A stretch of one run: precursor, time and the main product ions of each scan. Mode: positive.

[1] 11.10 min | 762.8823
# Dominant [above 60% of base peak]
226.954 / 761.266
# Major [25-60%]
216.924 / 409.270 / 438.289 / 746.501 / 747.002 / 760.187 / 760.266 / 760.307 / 760.519 / 760.852 / 761.026 / 761.195

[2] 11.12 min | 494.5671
# Dominant [above 60% of base peak]
494.570
# Major [25-60%]
158.966
# Minor [5-25%]
90.978 / 226.954
# Trace [below 5%]
492.555

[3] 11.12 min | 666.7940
# Dominant [above 60% of base peak]
648.112 / 648.446
# Major [25-60%]
648.782 / 666.788
# Minor [5-25%]
226.955 / 649.115 / 663.466 / 664.464
# Trace [below 5%]
649.443

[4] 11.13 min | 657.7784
# Dominant [above 60% of base peak]
657.780
# Minor [5-25%]
117.089 / 226.949 / 233.178 / 389.253 / 409.276 / 438.292 / 447.294 / 496.336 / 505.340 / 563.385 / 621.421 / 655.330 / 655.836

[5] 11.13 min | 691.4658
# Dominant [above 60% of base peak]
667.461 / 667.795
# Major [25-60%]
648.113 / 668.131 / 688.224 / 688.474 / 691.470
# Minor [5-25%]
216.925 / 226.954 / 648.449 / 667.129 / 668.469 / 687.974 / 688.732

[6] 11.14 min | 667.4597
# Dominant [above 60% of base peak]
667.461
# Minor [5-25%]
648.113 / 648.447 / 648.783 / 665.573
# Trace [below 5%]
90.979 / 158.965 / 226.955 / 409.277 / 467.314 / 649.114 / 649.452 / 664.474 / 665.455

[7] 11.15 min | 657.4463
# Dominant [above 60% of base peak]
657.445
# Minor [5-25%]
117.093 / 226.956 / 389.255 / 409.267 / 438.293 / 447.296 / 467.309 / 496.332 / 505.341 / 621.430 / 642.119 / 655.326 / 655.834

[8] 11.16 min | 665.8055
# Dominant [above 60% of base peak]
648.110 / 648.450 / 663.468
# Major [25-60%]
226.953 / 648.782
# Minor [5-25%]
438.297 / 438.789 / 447.293 / 467.309 / 496.335 / 621.426 / 662.455 / 662.712 / 662.955

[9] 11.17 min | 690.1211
# Dominant [above 60% of base peak]
667.459 / 667.794 / 668.127
# Major [25-60%]
668.462
# Minor [5-25%]
216.926 / 226.954 / 668.794 / 687.971 / 688.224 / 688.476
# Trace [below 5%]
666.784 / 667.132 / 687.473

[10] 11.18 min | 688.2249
# Dominant [above 60% of base peak]
667.461 / 667.794 / 668.130
# Minor [5-25%]
666.789 / 667.125 / 668.463 / 668.797 / 686.466 / 688.229
# Trace [below 5%]
226.955

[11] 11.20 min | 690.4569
# Dominant [above 60% of base peak]
667.458 / 667.795 / 668.129
# Major [25-60%]
668.462
# Minor [5-25%]
226.954 / 668.793 / 687.971 / 688.226 / 688.478 / 688.723

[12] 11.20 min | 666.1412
# Dominant [above 60% of base peak]
648.111 / 663.471
# Major [25-60%]
158.966 / 226.954 / 389.254 / 409.270 / 409.775 / 438.291 / 447.298 / 505.335 / 563.377 / 621.428 / 648.445 / 664.470

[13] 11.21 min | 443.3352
# Dominant [above 60% of base peak]
443.338
# Minor [5-25%]
129.990 / 179.071 / 259.034 / 315.097 / 389.173
# Trace [below 5%]
90.976 / 107.968 / 333.112 / 371.163 / 440.506 / 441.326

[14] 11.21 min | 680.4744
# Dominant [above 60% of base peak]
337.107 / 365.138
# Minor [5-25%]
338.113 / 366.143 / 389.253 / 409.274 / 447.297 / 505.338 / 563.380 / 621.418 / 676.956 / 677.224 / 677.342 / 677.472

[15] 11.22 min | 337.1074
# Dominant [above 60% of base peak]
337.108
# Minor [5-25%]
132.989 / 335.185

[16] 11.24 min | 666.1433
# Dominant [above 60% of base peak]
226.954 / 389.256 / 409.270 / 438.289 / 447.293 / 505.334 / 663.461
# Major [25-60%]
438.791 / 467.309 / 563.380 / 621.424 / 648.112 / 662.955 / 664.470

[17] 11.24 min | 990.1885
# Dominant [above 60% of base peak]
990.194
# Trace [below 5%]
158.966 / 226.956 / 233.174 / 447.294 / 563.389 / 621.415 / 960.687 / 987.189 / 987.328 / 987.696 / 988.200 / 988.342 / 988.681

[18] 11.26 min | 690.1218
# Dominant [above 60% of base peak]
667.460 / 667.794 / 668.128
# Major [25-60%]
668.463
# Minor [5-25%]
668.796 / 688.225
# Trace [below 5%]
687.970 / 688.472

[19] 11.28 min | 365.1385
# Dominant [above 60% of base peak]
90.977 / 365.139
# Major [25-60%]
158.967
# Minor [5-25%]
226.953
# Trace [below 5%]
105.034

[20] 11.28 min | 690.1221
# Dominant [above 60% of base peak]
667.460 / 667.794 / 668.129
# Major [25-60%]
668.463
# Minor [5-25%]
668.796 / 688.224
# Trace [below 5%]
688.476

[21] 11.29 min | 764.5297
# Dominant [above 60% of base peak]
764.531
# Minor [5-25%]
226.955
# Trace [below 5%]
216.924 / 352.898 / 744.518 / 746.504 / 746.757 / 761.018 / 761.198 / 761.259 / 761.519 / 761.780 / 762.517 / 762.854

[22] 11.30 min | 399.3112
# Dominant [above 60% of base peak]
399.311
# Minor [5-25%]
129.989
# Trace [below 5%]
90.978 / 265.968

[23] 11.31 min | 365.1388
# Dominant [above 60% of base peak]
90.978 / 158.967 / 365.138
# Major [25-60%]
226.954
# Minor [5-25%]
243.102

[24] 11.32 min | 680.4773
# Dominant [above 60% of base peak]
365.139
# Major [25-60%]
337.107 / 447.295 / 621.422 / 677.463
# Minor [5-25%]
366.145 / 389.254 / 409.269 / 438.293 / 505.338 / 563.383 / 677.126 / 677.214 / 680.468

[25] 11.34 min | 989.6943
# Dominant [above 60% of base peak]
989.692
# Trace [below 5%]
158.967 / 186.124 / 226.955 / 430.914 / 563.380 / 621.412 / 679.473 / 737.511 / 795.554 / 987.216 / 987.638 / 987.696 / 988.004

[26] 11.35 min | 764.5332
# Dominant [above 60% of base peak]
764.532
# Minor [5-25%]
226.955 / 761.271 / 761.515
# Trace [below 5%]
216.927 / 744.190 / 744.525 / 746.511 / 746.763 / 747.013 / 747.263 / 762.020 / 762.516 / 763.004

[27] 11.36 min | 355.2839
# Dominant [above 60% of base peak]
355.284
# Minor [5-25%]
80.950 / 90.978 / 158.966
# Trace [below 5%]
82.945

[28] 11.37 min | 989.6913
# Dominant [above 60% of base peak]
989.691
# Trace [below 5%]
158.968 / 175.136 / 226.955 / 362.934 / 430.919 / 737.510 / 853.584 / 911.625 / 969.665 / 987.005 / 987.208 / 987.696 / 988.004

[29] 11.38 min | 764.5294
# Dominant [above 60% of base peak]
764.531
# Minor [5-25%]
226.952 / 746.510
# Trace [below 5%]
216.924 / 744.850 / 746.753 / 747.015 / 747.253 / 761.214 / 761.268 / 761.521 / 762.017 / 762.188 / 762.513

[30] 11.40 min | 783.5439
# Dominant [above 60% of base peak]
783.543
# Minor [5-25%]
764.200 / 764.529 / 780.538
# Trace [below 5%]
187.038 / 226.952 / 667.463 / 764.866 / 765.203 / 780.206 / 780.873 / 781.218 / 781.529 / 781.879

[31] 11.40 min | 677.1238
# Dominant [above 60% of base peak]
365.139 / 677.128
# Major [25-60%]
226.955 / 265.966 / 337.108
# Minor [5-25%]
117.091 / 158.965 / 366.143 / 438.289 / 447.299 / 467.314 / 505.335 / 563.376 / 621.419

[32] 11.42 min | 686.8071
# Dominant [above 60% of base peak]
667.460 / 667.793 / 686.808
# Major [25-60%]
668.129
# Minor [5-25%]
668.463 / 668.799

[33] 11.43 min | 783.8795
# Dominant [above 60% of base peak]
783.880
# Minor [5-25%]
780.545
# Trace [below 5%]
187.039 / 226.954 / 764.206 / 764.532 / 764.863 / 765.205 / 780.215 / 780.879 / 781.213 / 781.528 / 781.868 / 782.274

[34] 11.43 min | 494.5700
# Dominant [above 60% of base peak]
494.569
# Minor [5-25%]
90.978 / 158.965 / 226.955
# Trace [below 5%]
270.317

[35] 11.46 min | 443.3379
# Dominant [above 60% of base peak]
443.336
# Minor [5-25%]
389.176 / 440.514 / 441.321
# Trace [below 5%]
158.966 / 259.039 / 315.099

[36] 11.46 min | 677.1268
# Dominant [above 60% of base peak]
365.140 / 677.127
# Major [25-60%]
226.955 / 337.108
# Minor [5-25%]
129.990 / 158.967 / 265.967 / 366.142 / 380.249 / 409.266 / 438.293 / 447.300 / 621.420 / 675.458

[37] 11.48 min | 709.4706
# Dominant [above 60% of base peak]
686.807 / 687.143 / 687.475
# Major [25-60%]
687.811
# Minor [5-25%]
365.138 / 667.459 / 667.791 / 668.132 / 688.146 / 706.493 / 706.607 / 707.493
# Trace [below 5%]
686.469 / 707.611

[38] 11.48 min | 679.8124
# Dominant [above 60% of base peak]
365.138 / 676.791 / 677.126 / 677.463
# Major [25-60%]
337.107 / 677.216 / 677.795
# Minor [5-25%]
366.141 / 409.271 / 438.290 / 676.974 / 677.345 / 677.719 / 678.131

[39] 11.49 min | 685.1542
# Dominant [above 60% of base peak]
667.459 / 667.792
# Major [25-60%]
668.133
# Minor [5-25%]
226.950 / 389.254 / 438.293 / 467.307 / 505.338 / 679.471 / 681.463 / 682.473 / 683.149 / 683.419 / 683.466

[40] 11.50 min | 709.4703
# Dominant [above 60% of base peak]
686.808 / 687.143 / 687.476
# Major [25-60%]
687.810
# Minor [5-25%]
365.139 / 688.141 / 707.492
# Trace [below 5%]
366.142 / 686.475 / 706.605

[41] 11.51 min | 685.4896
# Dominant [above 60% of base peak]
667.457
# Major [25-60%]
667.797 / 668.121
# Minor [5-25%]
438.290 / 447.293 / 467.311 / 496.333 / 505.339 / 563.373 / 621.422 / 679.466 / 682.618 / 683.410 / 685.488

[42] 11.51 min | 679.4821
# Dominant [above 60% of base peak]
365.139
# Major [25-60%]
337.108 / 676.795 / 677.126 / 677.465
# Minor [5-25%]
366.142 / 380.253 / 467.315 / 467.814 / 676.966 / 677.222 / 677.718 / 677.789 / 677.980

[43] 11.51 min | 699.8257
# Dominant [above 60% of base peak]
226.954
# Major [25-60%]
158.965
# Minor [5-25%]
294.943 / 362.930 / 389.251 / 409.271 / 430.916 / 438.286 / 447.295 / 496.335 / 563.381 / 621.421 / 679.461 / 697.480

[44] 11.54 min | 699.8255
# Dominant [above 60% of base peak]
226.954
# Major [25-60%]
158.966
# Minor [5-25%]
90.978 / 117.093 / 362.930 / 389.254 / 409.271 / 430.914 / 447.297 / 505.336 / 563.384 / 621.419 / 679.467 / 697.463

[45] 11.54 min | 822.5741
# Dominant [above 60% of base peak]
822.573
# Minor [5-25%]
226.953 / 819.559 / 819.802 / 820.059 / 820.563 / 820.904
# Trace [below 5%]
805.056 / 805.307 / 805.544 / 819.225 / 819.906 / 820.234 / 820.803

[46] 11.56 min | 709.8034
# Dominant [above 60% of base peak]
686.806 / 687.141 / 687.475
# Major [25-60%]
687.810
# Minor [5-25%]
365.140 / 688.144
# Trace [below 5%]
688.478

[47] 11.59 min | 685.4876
# Dominant [above 60% of base peak]
380.254 / 389.256 / 409.272 / 438.291 / 467.311 / 467.816 / 496.339 / 505.340 / 525.357 / 563.378 / 621.418 / 679.463
# Major [25-60%]
438.793 / 447.297

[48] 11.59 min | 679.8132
# Dominant [above 60% of base peak]
365.139
# Major [25-60%]
337.109 / 677.222 / 677.467 / 677.719
# Minor [5-25%]
366.142 / 380.250 / 438.291 / 447.298 / 467.313 / 496.334 / 525.355 / 676.963 / 677.844

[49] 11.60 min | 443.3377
# Dominant [above 60% of base peak]
443.338
# Minor [5-25%]
129.990 / 179.070 / 389.178
# Trace [below 5%]
226.951 / 259.035 / 315.100 / 333.113 / 440.518

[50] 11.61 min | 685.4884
# Dominant [above 60% of base peak]
389.257 / 409.268 / 438.291 / 447.296 / 467.316 / 496.331 / 621.423 / 679.465
# Major [25-60%]
380.250 / 409.773 / 505.340 / 525.359 / 554.375 / 563.377

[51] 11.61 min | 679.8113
# Dominant [above 60% of base peak]
365.139
# Major [25-60%]
337.107 / 677.215 / 677.464
# Minor [5-25%]
366.145 / 380.247 / 409.269 / 438.289 / 447.295 / 467.310 / 496.334 / 496.837 / 525.354 / 676.963

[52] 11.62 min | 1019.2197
# Dominant [above 60% of base peak]
1019.216
# Trace [below 5%]
158.969 / 226.954 / 256.965 / 265.964 / 474.935 / 1016.007 / 1016.657 / 1016.739 / 1017.022 / 1017.693

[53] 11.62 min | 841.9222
# Dominant [above 60% of base peak]
841.922
# Major [25-60%]
226.954
# Minor [5-25%]
158.965 / 362.929 / 430.916 / 822.238 / 822.575 / 839.582
# Trace [below 5%]
294.942 / 498.901 / 706.636 / 822.906 / 838.319 / 838.580

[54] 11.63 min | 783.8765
# Dominant [above 60% of base peak]
783.879
# Trace [below 5%]
187.039 / 226.954 / 409.270 / 467.311 / 525.358 / 737.501 / 780.206 / 780.541 / 780.883 / 781.209 / 781.540 / 781.878 / 782.269

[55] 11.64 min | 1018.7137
# Dominant [above 60% of base peak]
1018.715
# Minor [5-25%]
226.953
# Trace [below 5%]
158.969 / 265.966 / 268.962 / 337.119 / 362.927 / 430.913 / 686.797 / 795.557 / 1014.738 / 1016.237 / 1016.665 / 1017.025

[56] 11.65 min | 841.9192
# Dominant [above 60% of base peak]
841.922
# Major [25-60%]
226.954
# Minor [5-25%]
362.929 / 430.918 / 822.580 / 839.578
# Trace [below 5%]
158.968 / 294.942 / 498.906 / 822.234 / 823.248 / 823.574 / 827.564 / 839.252

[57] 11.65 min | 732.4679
# Dominant [above 60% of base peak]
686.807 / 687.142 / 687.475
# Major [25-60%]
730.160 / 730.496 / 730.834
# Minor [5-25%]
226.954 / 687.805 / 688.147 / 706.154 / 706.487 / 713.483 / 728.749 / 729.000

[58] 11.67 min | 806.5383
# Dominant [above 60% of base peak]
783.544 / 783.877
# Major [25-60%]
784.214 / 784.544
# Minor [5-25%]
158.966 / 226.953 / 265.964 / 784.878 / 802.893 / 803.225 / 803.550 / 803.896 / 804.224 / 804.553

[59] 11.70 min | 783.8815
# Dominant [above 60% of base peak]
783.880
# Trace [below 5%]
187.040 / 226.952 / 265.967 / 496.334 / 765.024 / 780.213 / 780.532 / 780.882 / 781.276 / 781.522 / 781.873 / 782.023 / 782.196

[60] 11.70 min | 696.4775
# Dominant [above 60% of base peak]
696.472
# Major [25-60%]
226.956 / 389.257 / 447.295 / 505.337 / 621.423 / 679.465
# Minor [5-25%]
175.135 / 313.200 / 409.269 / 467.313 / 563.378 / 693.485 / 694.489

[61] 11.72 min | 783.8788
# Dominant [above 60% of base peak]
783.880
# Trace [below 5%]
187.040 / 226.953 / 265.969 / 438.290 / 525.354 / 780.236 / 780.538 / 780.874 / 781.528 / 781.873 / 782.066 / 782.203 / 782.281

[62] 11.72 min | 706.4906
# Dominant [above 60% of base peak]
686.807 / 687.142
# Major [25-60%]
687.477 / 706.488
# Minor [5-25%]
226.954 / 365.140 / 687.810 / 688.146

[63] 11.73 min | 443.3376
# Dominant [above 60% of base peak]
443.338
# Minor [5-25%]
259.038 / 315.100 / 389.171 / 441.328
# Trace [below 5%]
129.989 / 175.032 / 179.070 / 440.515

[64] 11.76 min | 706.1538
# Dominant [above 60% of base peak]
686.807 / 687.142 / 706.155
# Major [25-60%]
226.954 / 687.478
# Minor [5-25%]
158.966 / 365.139 / 687.812 / 688.139
# Trace [below 5%]
90.977 / 704.477

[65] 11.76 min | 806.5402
# Dominant [above 60% of base peak]
783.546 / 783.882 / 784.213
# Major [25-60%]
784.548
# Minor [5-25%]
226.955 / 265.966 / 784.883 / 785.221 / 802.889 / 803.226 / 803.556 / 803.892 / 804.220 / 804.543

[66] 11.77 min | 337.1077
# Dominant [above 60% of base peak]
337.108
# Minor [5-25%]
132.990 / 135.007 / 335.186

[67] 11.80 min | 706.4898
# Dominant [above 60% of base peak]
706.488
# Minor [5-25%]
226.953 / 686.806 / 687.143 / 687.476
# Trace [below 5%]
158.965 / 362.929 / 365.139 / 467.310 / 687.812 / 688.141

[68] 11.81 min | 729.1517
# Dominant [above 60% of base peak]
706.154 / 706.488 / 706.824
# Major [25-60%]
707.158
# Minor [5-25%]
686.808 / 687.146 / 687.474 / 705.480 / 705.820 / 707.492 / 713.746 / 725.503 / 727.497
# Trace [below 5%]
226.955

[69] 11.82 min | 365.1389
# Dominant [above 60% of base peak]
90.978 / 365.139
# Major [25-60%]
158.966
# Minor [5-25%]
226.953 / 243.104
# Trace [below 5%]
161.016

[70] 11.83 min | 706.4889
# Dominant [above 60% of base peak]
706.489
# Minor [5-25%]
686.807 / 687.145
# Trace [below 5%]
158.965 / 226.953 / 365.138 / 409.270 / 447.293 / 467.310 / 679.462 / 687.476 / 687.812 / 703.493 / 704.473

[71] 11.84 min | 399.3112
# Dominant [above 60% of base peak]
399.311
# Minor [5-25%]
129.989
# Trace [below 5%]
90.976 / 158.966 / 197.979 / 265.967 / 397.293

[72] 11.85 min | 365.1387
# Dominant [above 60% of base peak]
90.977 / 158.966 / 365.138
# Major [25-60%]
226.954
# Minor [5-25%]
243.102 / 363.221

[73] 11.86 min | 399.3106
# Dominant [above 60% of base peak]
399.311
# Minor [5-25%]
129.989
# Trace [below 5%]
90.977 / 158.964 / 265.971

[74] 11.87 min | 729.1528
# Dominant [above 60% of base peak]
706.155 / 706.490 / 706.823
# Major [25-60%]
707.157
# Minor [5-25%]
707.493 / 707.827
# Trace [below 5%]
226.954 / 725.501

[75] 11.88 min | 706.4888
# Dominant [above 60% of base peak]
706.488
# Trace [below 5%]
158.967 / 226.954 / 365.138 / 438.297 / 447.292 / 467.313 / 496.335 / 679.460 / 686.808 / 687.143 / 687.474 / 687.814

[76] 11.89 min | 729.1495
# Dominant [above 60% of base peak]
706.155 / 706.488 / 706.824
# Major [25-60%]
707.156
# Minor [5-25%]
707.490 / 707.832
# Trace [below 5%]
725.499 / 727.495

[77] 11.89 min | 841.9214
# Dominant [above 60% of base peak]
841.921
# Minor [5-25%]
226.954 / 362.929 / 430.915
# Trace [below 5%]
158.967 / 294.941 / 498.904 / 823.305 / 838.319 / 838.585 / 838.926 / 839.257 / 839.576 / 840.229

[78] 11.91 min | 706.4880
# Dominant [above 60% of base peak]
706.488
# Trace [below 5%]
158.967 / 226.953 / 365.139 / 467.315 / 496.334 / 686.801 / 687.142

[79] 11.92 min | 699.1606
# Dominant [above 60% of base peak]
226.953
# Major [25-60%]
158.966
# Minor [5-25%]
175.135 / 362.931 / 380.246 / 409.271 / 438.293 / 447.292 / 467.312 / 467.817 / 496.331 / 525.354 / 554.377 / 695.481

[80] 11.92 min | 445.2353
# Dominant [above 60% of base peak]
443.338
# Minor [5-25%]
158.967 / 333.111 / 389.164 / 445.237
# Trace [below 5%]
90.975

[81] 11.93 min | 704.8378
# Dominant [above 60% of base peak]
226.954
# Minor [5-25%]
158.966 / 294.943 / 362.931 / 365.140 / 409.270 / 438.290 / 447.295 / 467.311 / 496.331 / 525.354 / 679.464 / 702.487 / 702.745

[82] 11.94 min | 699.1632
# Dominant [above 60% of base peak]
226.954
# Major [25-60%]
158.966
# Minor [5-25%]
362.928 / 380.248 / 389.255 / 409.271 / 438.285 / 447.298 / 467.312 / 467.811 / 496.328 / 679.463 / 695.482 / 695.980

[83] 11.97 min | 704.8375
# Dominant [above 60% of base peak]
226.954
# Minor [5-25%]
158.965 / 362.930 / 365.141 / 389.253 / 409.270 / 430.916 / 438.291 / 467.314 / 496.337 / 701.476 / 702.154 / 702.487 / 702.733

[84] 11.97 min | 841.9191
# Dominant [above 60% of base peak]
841.921
# Minor [5-25%]
226.953 / 362.929 / 430.914
# Trace [below 5%]
158.965 / 294.943 / 498.906 / 838.304 / 838.570 / 838.917 / 839.247 / 839.576 / 839.818 / 839.927

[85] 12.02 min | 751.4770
# Dominant [above 60% of base peak]
706.152 / 706.489 / 706.822
# Major [25-60%]
707.155 / 749.512 / 749.843
# Minor [5-25%]
226.953 / 707.497 / 707.833 / 725.500 / 725.831 / 735.750 / 748.506 / 749.762

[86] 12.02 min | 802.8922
# Dominant [above 60% of base peak]
802.892
# Major [25-60%]
783.543 / 783.880
# Minor [5-25%]
226.953 / 265.965 / 783.288 / 784.214 / 784.550 / 787.031 / 799.544 / 800.226 / 800.550 / 800.908 / 801.297

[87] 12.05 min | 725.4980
# Dominant [above 60% of base peak]
706.153 / 706.488 / 706.822
# Major [25-60%]
707.158
# Minor [5-25%]
707.496 / 725.499

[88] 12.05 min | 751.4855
# Dominant [above 60% of base peak]
706.152 / 706.490 / 706.824
# Major [25-60%]
707.160 / 749.508 / 749.842
# Minor [5-25%]
216.924 / 226.952 / 707.488 / 725.502 / 725.840 / 726.168 / 731.498 / 736.260

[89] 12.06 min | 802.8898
# Dominant [above 60% of base peak]
802.893
# Major [25-60%]
783.880 / 784.216
# Minor [5-25%]
226.954 / 265.967 / 706.151 / 783.548 / 784.552 / 787.294 / 799.890 / 800.229 / 800.557 / 801.216 / 801.300

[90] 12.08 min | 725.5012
# Dominant [above 60% of base peak]
706.154 / 706.488 / 706.823
# Major [25-60%]
707.157 / 725.497
# Minor [5-25%]
707.490

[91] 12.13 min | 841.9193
# Dominant [above 60% of base peak]
841.920
# Major [25-60%]
226.954
# Minor [5-25%]
158.966 / 362.930 / 430.914 / 839.584
# Trace [below 5%]
90.977 / 227.954 / 294.943 / 431.922 / 498.904 / 838.584 / 839.258 / 839.920

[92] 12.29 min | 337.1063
# Dominant [above 60% of base peak]
250.940 / 337.105
# Major [25-60%]
158.929 / 214.918 / 232.930
# Minor [5-25%]
84.960 / 140.919 / 176.940 / 186.924 / 194.951 / 204.934 / 215.030 / 222.946 / 293.906

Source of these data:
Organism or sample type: Homo sapiens
Instrument: impact
Material: Urine
Method: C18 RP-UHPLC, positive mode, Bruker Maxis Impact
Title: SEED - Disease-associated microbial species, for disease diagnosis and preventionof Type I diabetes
